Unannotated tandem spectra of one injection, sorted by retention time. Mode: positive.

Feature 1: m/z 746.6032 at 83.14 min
# large (> 10 %)
184.0182; 605.5558; 703.5594
# small (≤ 10 %)
184.9226; 434.2575; 481.4044; 508.6091; 547.4357; 622.5110; 649.8943; 704.5610; 728.3527; 729.5605

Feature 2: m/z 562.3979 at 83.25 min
# large (> 10 %)
198.1703; 227.2099; 236.0593; 237.1930; 248.0927; 251.2398; 252.1532; 255.2697; 280.2829; 287.1959; 356.0234; 361.9576; 379.1154; 393.3609; 425.8792; 432.3597; 454.0873; 483.2107; 502.7256; 505.2245; 517.3682; 526.6559; 544.6323; 545.5282; 552.2766; 555.1163
# small (≤ 10 %)
226.2839; 324.2755

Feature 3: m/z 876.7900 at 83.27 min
# large (> 10 %)
577.5374; 603.5245; 859.8167
# small (≤ 10 %)
549.6484; 575.5377; 579.6375; 604.3171; 605.6823; 631.6033

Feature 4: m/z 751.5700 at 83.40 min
# large (> 10 %)
277.2645; 362.2800; 364.3381; 365.2390; 387.2747; 388.4449; 390.3328; 391.2910; 393.3574; 564.5486; 610.6864; 627.5791; 708.5788; 733.5405
# small (≤ 10 %)
266.2696; 328.3420; 389.3301; 392.3650; 435.7753; 495.4879; 581.5396; 625.4294; 626.7641; 653.6433; 692.0842; 704.2947; 734.4626; 735.4453

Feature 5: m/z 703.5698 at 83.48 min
# large (> 10 %)
184.0151; 364.3021; 365.3177; 685.6414
# small (≤ 10 %)
184.8604; 239.2047; 339.3150; 340.2637; 377.7390; 391.4291; 400.1831; 419.3241; 449.8009; 451.3071; 463.2348; 472.0035; 541.3370; 554.1358; 565.7535; 573.6556; 583.5067; 605.5547; 647.6158; 673.1265; 686.6165; 687.5766; 694.4468; 695.2664

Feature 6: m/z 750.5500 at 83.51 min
# large (> 10 %)
359.3168; 361.3336; 364.2287; 387.3054; 390.3143; 392.3583; 609.6334; 626.7043; 707.5975; 732.6157
# small (≤ 10 %)
184.0259; 185.1146; 203.1493; 393.0711; 443.3915; 448.4843; 455.3347; 466.3749; 473.2208; 507.6743; 545.8001; 549.7076; 591.0049; 648.8019; 688.2947; 690.1082; 731.6884; 733.5685

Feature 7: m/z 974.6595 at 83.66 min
# large (> 10 %)
373.1439; 431.1552; 516.7146; 563.6248; 591.6306; 626.8366; 627.6070; 630.6511; 651.6958; 655.6247; 666.7347; 670.6472; 675.6912; 683.6326; 745.8959; 805.0196; 810.6616; 838.4293; 839.4371; 843.6818; 889.7275; 914.9241; 915.6262; 931.0405; 935.9110; 939.4343; 956.7944; 957.6835

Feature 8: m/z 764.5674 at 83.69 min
# large (> 10 %)
184.0810; 361.3491; 378.2942; 493.5239; 578.6962; 623.6255; 721.4802; 746.4195; 747.3069
# small (≤ 10 %)
283.2040; 387.4446; 404.3773; 409.1737; 433.1630; 437.2684; 463.3694; 579.6646; 593.3477; 610.7489; 640.8472; 663.5706; 674.5001; 704.3975; 705.5079; 722.7717; 736.4027; 748.5203; 756.0599

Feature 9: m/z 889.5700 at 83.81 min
# large (> 10 %)
283.1162; 284.0597; 285.1568; 487.2460; 505.3975; 578.6480; 590.6597; 591.6580; 592.6680; 604.6913; 606.6750; 607.6391; 627.6797; 628.6055; 629.5494; 758.6852; 804.5841; 871.5994; 872.5731
# small (≤ 10 %)
509.2993; 589.6813; 603.7617; 605.4879; 620.5000; 633.5517; 655.4191; 774.7379; 873.8722

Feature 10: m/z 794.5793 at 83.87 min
# large (> 10 %)
184.0144; 457.3027; 459.2285; 464.0212; 495.4926; 521.5264; 523.5125; 535.5584; 549.5513; 551.5748; 653.5923; 735.6247; 736.7048; 777.5808; 794.5859
# small (≤ 10 %)
496.3402; 507.5042; 515.3951; 563.4583; 577.6053; 605.5656; 622.7829; 623.5521; 634.9316; 649.7610; 714.0632; 734.6285; 751.6697

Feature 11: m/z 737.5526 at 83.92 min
# large (> 10 %)
263.2933; 333.0852; 475.3470; 601.6581; 613.5782; 719.7511
# small (≤ 10 %)
256.1562; 303.2548; 379.2784; 401.3215; 438.4287; 494.4316; 519.2821; 547.3588; 575.7238; 591.7039; 597.2401; 607.5314; 611.5443; 653.3660; 663.9554; 677.7914; 678.7976; 679.6388; 681.2694; 694.4254; 695.6631; 707.6108

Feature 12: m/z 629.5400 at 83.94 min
# large (> 10 %)
271.2921; 341.2816; 342.3539; 343.3028; 345.2827
# small (≤ 10 %)
131.0966; 147.0891; 159.1214; 163.1485; 175.1581; 187.1980; 189.0726; 201.1013; 203.1395; 205.2340; 215.1796; 249.3096; 267.2532; 289.2807; 327.2907; 344.1438; 346.3141; 369.2019; 395.4436; 396.2641; 555.5537; 611.6872; 612.6138

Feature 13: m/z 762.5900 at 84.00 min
# large (> 10 %)
184.0319; 184.9789; 185.9885; 577.5450
# small (≤ 10 %)
233.1204; 281.0317; 378.2745; 385.4755; 476.4314; 491.5065; 497.5031; 498.4118; 500.2548; 503.6522; 506.3707; 519.6804; 578.4701; 582.5938; 609.0101; 621.8303; 623.8552; 639.7805; 647.6593; 667.5839; 719.5490; 727.7255; 744.8182; 745.5392

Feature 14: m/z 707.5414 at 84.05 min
# large (> 10 %)
183.9970; 185.0594; 580.3267
# small (≤ 10 %)
165.1850; 186.0515; 229.1245; 283.3412; 423.2120; 455.2472; 459.4616; 465.4070; 479.6990; 484.3600; 506.5397; 519.4590; 532.4369; 537.6864; 565.7916; 576.4498; 581.4639; 583.5834; 592.5977; 609.6100; 623.4041; 677.5876; 687.2174; 689.4938; 690.5414

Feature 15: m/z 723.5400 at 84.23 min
# large (> 10 %)
365.2651; 599.5519; 625.6895; 705.6417; 706.5884
# small (≤ 10 %)
173.1501; 185.1021; 249.2943; 359.3045; 360.2205; 364.2728; 430.2285; 448.2965; 482.3615; 577.6494; 578.5648; 593.5103; 596.3546; 597.5563; 600.5575; 608.3782; 622.5888; 627.0877; 646.6704; 664.5703; 681.5367; 682.3540; 707.3516

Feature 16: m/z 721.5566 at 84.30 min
# large (> 10 %)
184.0502; 185.0292; 595.4809; 596.3373; 597.5621; 606.4701; 661.6391; 703.6072; 704.5043
# small (≤ 10 %)
186.0070; 284.2855; 325.2622; 367.2710; 437.2743; 469.2639; 500.9431; 522.3506; 561.4390; 580.5498; 581.5294; 592.5120; 594.4588; 598.3821; 620.6036; 639.1796; 651.7091; 663.7183; 679.5853

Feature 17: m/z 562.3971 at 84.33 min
# large (> 10 %)
137.0988; 146.0920; 219.1205; 246.2084; 278.2374; 279.2746; 280.3093; 284.3470; 367.3270; 386.3124; 392.4344; 395.2514; 450.4839; 461.2073; 489.8601; 502.7704; 508.5649; 516.5185; 527.5823; 544.5139; 545.3259
# small (≤ 10 %)
240.2290; 250.2657; 266.3102; 290.0190; 292.3647; 388.1014; 417.6830

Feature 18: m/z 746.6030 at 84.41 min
# large (> 10 %)
184.0251; 605.5924; 703.5223
# small (≤ 10 %)
185.0060; 277.7833; 385.3361; 463.2203; 481.3699; 482.4427; 604.6428; 606.5859; 623.4375; 660.0461; 685.4582; 704.4842; 728.5611; 729.5436; 738.1853

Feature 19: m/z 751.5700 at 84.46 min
# large (> 10 %)
212.1973; 360.3391; 362.3367; 364.2702; 365.2603; 388.2869; 390.3171; 391.2472; 392.3768; 393.3216; 610.6083; 620.0376; 627.5281; 708.7155; 733.7514
# small (≤ 10 %)
184.0467; 327.1149; 405.3664; 493.3844; 497.4038; 500.8967; 611.3116; 653.7974; 657.6353; 689.5809; 692.4471; 716.7204; 740.4753

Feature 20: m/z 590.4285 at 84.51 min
# large (> 10 %)
572.4284; 573.4115
# small (≤ 10 %)
143.0821; 149.1497; 181.1562; 221.1508; 254.1672; 255.1713; 265.2197; 290.2738; 291.1821; 327.1399; 337.2771; 356.2867; 377.3463; 385.4079; 447.1203; 454.0052; 456.4681; 458.9216; 506.0905; 528.4316; 529.3754; 534.5012; 546.0892; 547.2435; 555.4966; 574.3835

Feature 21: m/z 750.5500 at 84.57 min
# large (> 10 %)
361.3171; 364.3076; 387.2715; 390.2725; 392.3418; 609.5745; 707.5287; 732.5906
# small (≤ 10 %)
185.0118; 185.9953; 203.0059; 354.4105; 359.2947; 365.2884; 385.3889; 454.4510; 493.5884; 499.2054; 509.5543; 520.0240; 557.0006; 591.9920; 626.6895; 627.6021; 677.6918; 689.4570; 694.6973; 731.6766

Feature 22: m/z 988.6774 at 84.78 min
# large (> 10 %)
483.5192; 513.2928; 603.4735; 605.6329; 655.7472; 687.6750; 688.6469; 689.7551; 690.9847; 704.0356; 788.1713; 852.7657; 876.1375; 903.5295; 928.4329; 930.5494; 959.5576; 971.8501; 973.2921
# small (≤ 10 %)
406.3856; 580.6601; 606.4453; 627.4052; 636.7996; 656.6548; 660.6923; 782.5705; 906.5905

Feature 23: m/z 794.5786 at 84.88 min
# large (> 10 %)
183.9925; 495.4958; 521.5164; 523.4826; 535.5598; 537.5298; 549.5413; 551.4642; 653.6332; 735.5485; 777.7632
# small (≤ 10 %)
236.0416; 389.2524; 457.1954; 459.1965; 507.4888; 508.3889; 509.5764; 522.8540; 526.5682; 550.5093; 614.6615; 622.5690; 648.7104; 651.5468; 736.7833; 776.7130; 778.3779

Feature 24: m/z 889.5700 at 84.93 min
# large (> 10 %)
283.0787; 284.1023; 589.5906; 590.6513; 604.5469; 607.6133; 618.6811; 628.6528; 629.6259; 647.6557; 758.6334; 804.7307; 829.6108; 872.7855
# small (≤ 10 %)
236.0045; 285.0721; 505.4249; 561.8463; 591.5259; 592.8842; 598.1066; 603.6622; 605.7607; 712.7501; 753.8416; 772.8785; 788.7820; 805.5951

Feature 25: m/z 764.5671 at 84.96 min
# large (> 10 %)
184.1364; 378.3643; 493.4474; 603.9030; 623.5305; 666.6454; 705.4854; 746.7178; 747.5896
# small (≤ 10 %)
186.0391; 387.3994; 409.2750; 480.5106; 494.4420; 519.6160; 521.6600; 547.6364; 579.7125; 605.4621; 607.8565; 609.5984; 610.5914; 622.2851; 624.5350; 640.6019; 722.4890; 729.4225; 734.5246

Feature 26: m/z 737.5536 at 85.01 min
# large (> 10 %)
184.0327; 263.3128; 273.1460; 377.3559; 603.2097; 607.3386; 611.2963; 613.5643; 640.2519; 663.7552; 719.5477; 720.6326
# small (≤ 10 %)
265.1711; 353.2519; 369.3841; 371.2841; 419.3878; 463.3749; 467.0820; 513.2880; 519.3476; 551.3187; 583.7084; 601.7600; 650.6851; 677.5157; 678.4628; 693.6420

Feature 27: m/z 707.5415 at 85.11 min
# large (> 10 %)
184.0887; 185.1560
# small (≤ 10 %)
186.0233; 208.9873; 232.0196; 395.4748; 410.3420; 451.5273; 454.0280; 497.5223; 513.4022; 525.3323; 562.5914; 565.6082; 580.3992; 581.4471; 583.6524; 587.5621; 592.5355; 595.4809; 618.4410; 623.4612; 629.6088; 645.5771; 685.2083; 689.7471; 690.4832; 699.1380

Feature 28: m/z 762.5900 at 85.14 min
# large (> 10 %)
184.0322; 185.0093; 577.6262
# small (≤ 10 %)
166.1168; 186.1055; 202.8996; 252.1078; 322.3412; 357.1974; 378.3952; 385.2879; 431.0672; 448.2748; 481.4830; 498.5398; 508.2709; 519.6017; 535.6084; 569.4337; 605.7775; 608.0160; 621.6074; 714.3622; 719.5626; 727.3053; 741.4281; 743.9409; 744.5519

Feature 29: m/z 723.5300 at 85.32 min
# large (> 10 %)
364.3421; 365.3118; 577.6706; 596.4543; 597.3786; 599.5459; 625.6115; 706.6383
# small (≤ 10 %)
232.0229; 249.2886; 360.2477; 379.3085; 460.3497; 467.1363; 473.9382; 496.4506; 588.5475; 600.3638; 607.5048; 619.4193; 662.5303; 664.5319; 667.4959; 681.6807; 687.4030; 705.8500; 707.4908; 714.4552

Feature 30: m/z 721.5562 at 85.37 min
# large (> 10 %)
184.0898; 185.0314; 469.2190; 580.5298; 595.4937; 597.4563; 606.5216; 635.6162; 704.3963
# small (≤ 10 %)
241.1454; 321.1702; 366.2865; 399.2311; 482.3622; 571.4421; 575.5771; 592.5549; 596.5264; 598.6340; 615.5089; 623.4551; 636.7712; 661.4209; 665.3790; 674.5002; 686.7010; 703.3792; 712.4223

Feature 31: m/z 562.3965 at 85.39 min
# large (> 10 %)
195.1052; 238.1835; 255.1900; 256.2344; 281.3261; 340.3357; 353.4271; 354.1165; 459.2752; 475.1477; 503.4645; 524.0566; 526.9348; 533.4032; 544.5031; 545.4333; 553.4933
# small (≤ 10 %)
176.0716; 274.2662; 278.3377; 280.2606; 299.2697; 307.2162; 320.3491; 338.2474; 435.3430; 486.6902; 515.3299

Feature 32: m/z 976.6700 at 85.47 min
# large (> 10 %)
269.1448; 293.1665; 302.9783; 548.3333; 579.6726; 603.5735; 608.5001; 631.4493; 643.4156; 650.6637; 653.4764; 655.7310; 657.6791; 663.7982; 691.8933; 692.6043; 788.7390; 799.6890; 840.8771; 845.6689; 859.6488; 919.0499; 935.0176; 958.6363; 959.8688; 961.0453
# small (≤ 10 %)
311.3207

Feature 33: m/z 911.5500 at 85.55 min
# large (> 10 %)
282.9480; 629.6750; 651.5479
# small (≤ 10 %)
627.5141; 628.5353; 649.7630; 650.6129; 652.4927; 669.6605

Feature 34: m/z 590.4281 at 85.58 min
# large (> 10 %)
572.4055; 573.4906
# small (≤ 10 %)
132.1184; 184.0459; 222.1924; 242.2809; 265.2327; 280.2582; 335.2614; 391.3722; 392.7027; 397.3409; 447.3755; 460.5583; 467.2792; 477.4200; 485.5096; 494.4356; 505.1831; 509.3554; 519.4431; 529.6572; 530.7000; 537.0060; 550.0533; 554.4585; 562.5144; 574.4172

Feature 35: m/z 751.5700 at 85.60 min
# large (> 10 %)
229.2425; 277.3489; 361.3340; 364.3222; 365.2689; 387.4083; 388.3126; 390.3899; 391.3495; 393.2812; 480.4279; 508.5347; 578.7242; 597.6021; 610.5594; 620.6546; 627.6329; 709.6050; 733.6920; 734.6237; 740.2700
# small (≤ 10 %)
184.1701; 327.8278; 359.2686; 366.3097; 511.5149; 653.7625; 691.3036

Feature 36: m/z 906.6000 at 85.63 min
# large (> 10 %)
577.6992; 578.3958; 579.6391; 605.5639; 606.6236; 607.5985; 608.3699; 633.7549; 646.6289; 650.3422; 821.6095; 889.8398
# small (≤ 10 %)
287.0191; 288.3490; 329.9924; 364.3676; 400.4876; 441.2855; 549.6087; 596.5276; 623.0255; 624.6921; 701.5938; 746.6165; 789.6114; 804.6936; 848.5984; 888.6109

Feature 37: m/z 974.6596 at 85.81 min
# large (> 10 %)
269.2488; 370.9786; 381.4080; 398.3879; 424.3701; 478.4266; 627.5545; 632.8588; 633.8119; 636.1044; 646.2825; 655.3919; 661.7911; 675.8214; 687.6047; 712.2255; 730.4789; 772.8401; 789.3421; 814.7883; 831.6086; 843.5704; 886.2379; 889.6785; 901.2311; 907.0336; 953.3785
# small (≤ 10 %)
914.5706

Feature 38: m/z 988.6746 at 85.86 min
# large (> 10 %)
577.6049; 590.7629; 603.5656; 628.4432; 629.7050; 656.1142; 660.5643; 687.8495; 689.7010; 703.6187; 715.8958; 751.4233; 783.8096; 857.6953; 894.2114; 903.6624; 971.1358; 972.1241
# small (≤ 10 %)
604.5070; 627.4339; 661.7955; 717.5882; 725.2422; 732.8578; 781.1401; 844.6081; 852.5751; 928.6732

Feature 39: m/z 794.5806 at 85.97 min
# large (> 10 %)
184.0370; 457.3359; 459.3853; 495.4385; 509.5413; 521.5598; 523.5250; 535.4579; 537.4993; 549.5559; 577.6727; 653.6010; 735.6435; 776.6790; 777.7087
# small (≤ 10 %)
185.0889; 437.2269; 439.4120; 455.2639; 496.2599; 507.4834; 551.7383; 614.7970; 623.6887; 665.5811; 679.6567; 720.5434; 734.8065

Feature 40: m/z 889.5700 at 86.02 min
# large (> 10 %)
265.0959; 283.1069; 284.1470; 286.9655; 505.3392; 559.3856; 589.5375; 590.7089; 603.4794; 604.5955; 607.8214; 616.4969; 617.6119; 628.6838; 629.6752; 630.4702; 637.5135; 646.6155; 737.6389; 758.7943; 760.0275; 772.6631; 788.5483; 802.8405; 804.8840; 854.7980; 871.6641; 872.8812

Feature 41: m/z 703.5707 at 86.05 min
# large (> 10 %)
184.0412; 364.3093; 365.2797; 685.5711
# small (≤ 10 %)
184.8866; 273.8249; 339.4043; 340.3436; 388.4263; 540.5219; 605.6771; 606.5616; 686.5305; 695.6355

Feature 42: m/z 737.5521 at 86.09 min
# large (> 10 %)
184.1065; 263.2405; 303.2486; 321.3140; 378.4669; 475.3812; 527.4346; 601.5457; 608.6628; 613.7029; 625.3552; 655.5275; 663.5702; 669.6707; 681.5943; 719.4926; 720.3515; 725.2429
# small (≤ 10 %)
323.1931; 336.0638; 416.4156; 446.1083; 519.5152; 583.7313; 596.3488; 607.5148; 611.3533; 674.1140

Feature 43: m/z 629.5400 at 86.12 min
# large (> 10 %)
341.2939; 342.3188; 343.2943; 345.3054; 629.5356
# small (≤ 10 %)
144.9872; 159.1159; 161.1132; 163.1044; 173.1083; 177.1401; 187.1913; 189.1682; 201.1299; 203.2343; 205.2508; 267.2297; 270.3016; 271.2439; 289.2420; 303.3164; 327.2581; 339.3782; 346.2422; 361.2628; 395.4327; 611.7465; 612.6961

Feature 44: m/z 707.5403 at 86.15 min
# large (> 10 %)
184.0207; 185.1149; 581.4437
# small (≤ 10 %)
229.2731; 267.2775; 292.3481; 393.6710; 423.4028; 440.2368; 441.1439; 448.3177; 470.6700; 526.3156; 571.2814; 583.7006; 592.5530; 595.5433; 606.4729; 607.4267; 609.5959; 647.4819; 648.7106; 679.7635; 689.4692; 690.3708; 696.2760; 700.3326; 704.4268

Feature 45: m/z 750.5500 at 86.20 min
# large (> 10 %)
361.2466; 364.2514; 387.3788; 390.2791; 392.3838; 609.6316; 626.6290; 707.5799; 732.6447
# small (≤ 10 %)
184.0807; 263.2199; 286.2420; 359.4257; 365.2501; 366.2351; 393.3607; 413.2498; 479.5103; 484.4310; 507.7275; 541.6254; 565.6656; 628.1753; 648.5068; 654.2291; 690.3792; 698.1849; 733.4966

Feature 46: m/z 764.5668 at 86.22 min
# large (> 10 %)
184.0982; 378.3276; 463.2476; 467.4344; 491.5942; 493.5685; 521.5381; 547.5660; 579.6241; 602.6204; 623.6068; 705.7463; 721.5714; 729.6352; 736.5301; 746.8396; 747.7811
# small (≤ 10 %)
185.0430; 367.6896; 387.3174; 435.2800; 507.5765; 519.5320; 565.4532; 578.5768; 640.6046; 706.9516; 720.8363

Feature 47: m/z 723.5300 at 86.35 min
# large (> 10 %)
249.2410; 599.5215; 600.5736; 625.7524; 664.5830; 705.6630; 706.5258
# small (≤ 10 %)
290.1659; 298.6910; 335.3932; 347.4146; 360.2972; 364.3049; 365.3682; 376.9398; 485.5820; 540.5936; 577.7026; 580.5706; 596.3280; 608.0953; 618.5821; 638.4601; 663.6086; 670.6873; 678.4998; 680.5076; 692.3859

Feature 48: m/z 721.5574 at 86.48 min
# large (> 10 %)
184.0255; 184.9208; 580.5540; 595.3869; 597.5365; 606.5574; 661.5433; 704.5436
# small (≤ 10 %)
186.0616; 255.2450; 297.1749; 381.3871; 437.3373; 456.1658; 463.4573; 469.3701; 479.1727; 534.4299; 539.4184; 555.3127; 562.9750; 592.5468; 593.3695; 596.2383; 619.9410; 623.5314; 662.4200; 703.2490

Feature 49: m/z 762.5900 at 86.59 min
# large (> 10 %)
184.0024; 185.0106; 577.5486
# small (≤ 10 %)
186.0695; 283.1643; 326.1266; 378.3690; 385.3453; 468.9955; 475.1674; 497.6073; 505.4440; 506.5668; 519.7037; 605.3766; 621.8493; 622.6200; 632.3094; 645.3136; 646.7030; 665.4637; 677.5748; 695.5731; 701.6032; 709.4074; 744.8207; 745.6191; 753.6317

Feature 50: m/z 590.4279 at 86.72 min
# large (> 10 %)
573.4565
# small (≤ 10 %)
233.2274; 254.2062; 266.2847; 276.1371; 291.1676; 297.3551; 308.3244; 321.2946; 327.2652; 335.2527; 340.3415; 374.7982; 458.3978; 460.5030; 477.4277; 487.5950; 516.5670; 518.1312; 526.5416; 530.3536; 531.4493; 534.3430; 545.4611; 554.7845; 555.5544; 572.1196; 577.2280

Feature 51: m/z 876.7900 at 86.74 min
# large (> 10 %)
577.5697; 603.5750; 859.8359
# small (≤ 10 %)
551.4760; 575.5945; 576.6428; 578.8365; 579.6688; 605.5604; 631.7795; 735.7033; 745.6951; 841.8763

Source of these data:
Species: Homo sapiens
Mass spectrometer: LTQ Orbitrap Velos
Preparation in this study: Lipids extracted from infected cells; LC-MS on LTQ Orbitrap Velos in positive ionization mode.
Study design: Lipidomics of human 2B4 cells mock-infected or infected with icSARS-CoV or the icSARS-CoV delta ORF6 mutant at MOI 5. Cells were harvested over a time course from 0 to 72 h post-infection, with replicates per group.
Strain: 2B4
Material: cells
Treatment: icSARS-CoV delta ORF6 mutant infection
Dose: MOI 5
Method: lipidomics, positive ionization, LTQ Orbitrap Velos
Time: 24 h post-infection
Study: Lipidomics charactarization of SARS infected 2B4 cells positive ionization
